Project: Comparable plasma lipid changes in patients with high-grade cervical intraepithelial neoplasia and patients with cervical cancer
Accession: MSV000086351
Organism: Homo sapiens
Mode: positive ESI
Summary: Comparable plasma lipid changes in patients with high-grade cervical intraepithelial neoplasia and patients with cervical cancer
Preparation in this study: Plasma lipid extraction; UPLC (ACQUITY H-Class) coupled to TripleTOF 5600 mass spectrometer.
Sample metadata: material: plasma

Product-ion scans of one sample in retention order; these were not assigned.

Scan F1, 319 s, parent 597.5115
               m/z Relative intensity
            95.086               4.18
           580.479               8.36
           597.513             100.00

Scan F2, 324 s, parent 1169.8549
               m/z Relative intensity
           221.136               3.55
           569.406               3.55
          1054.680               3.55
          1056.737               3.55
          1057.821               3.55
          1064.085               3.55
          1065.823               3.55
          1081.838               3.55
          1107.685               3.55
          1169.838              62.74
          1169.847             100.00
          1169.867              36.89

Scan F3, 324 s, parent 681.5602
               m/z Relative intensity
           681.470              31.13
           681.485              94.38
           681.507             100.00
           681.522              26.03
           681.536              42.36
           681.555              57.13
           681.566              78.08
           681.573              46.95
           681.584              46.95
           681.658               5.10
           681.735              10.21
           681.968              15.82
           681.983              20.92
           681.994              46.95
           682.008              26.03

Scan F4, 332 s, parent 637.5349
               m/z Relative intensity
           628.942              19.02
           637.539             100.00

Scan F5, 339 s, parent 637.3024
               m/z Relative intensity
           628.953              32.78
           637.311             100.00

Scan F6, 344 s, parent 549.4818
               m/z Relative intensity
           540.889              33.33
           549.486             100.00

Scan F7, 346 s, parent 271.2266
               m/z Relative intensity
            57.068             100.00

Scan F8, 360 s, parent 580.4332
               m/z Relative intensity
            86.101               5.71
           195.221               5.71
           476.818              11.43
           518.756               5.71
           520.773               5.71
           563.485              11.43
           571.928              11.43
           580.430              76.56
           580.441             100.00

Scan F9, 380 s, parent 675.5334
               m/z Relative intensity
           184.071               8.13
           587.907               8.13
           675.540             100.00

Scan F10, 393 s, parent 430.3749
               m/z Relative intensity
            68.052               4.67
           165.087               9.34
           430.371              71.97
           430.380             100.00

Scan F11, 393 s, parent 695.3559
               m/z Relative intensity
           633.768              19.60
           695.357             100.00
           695.364              80.37

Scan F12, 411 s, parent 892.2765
               m/z Relative intensity
            59.063               5.37
           889.501              11.29
           892.267              88.15
           892.280             100.00
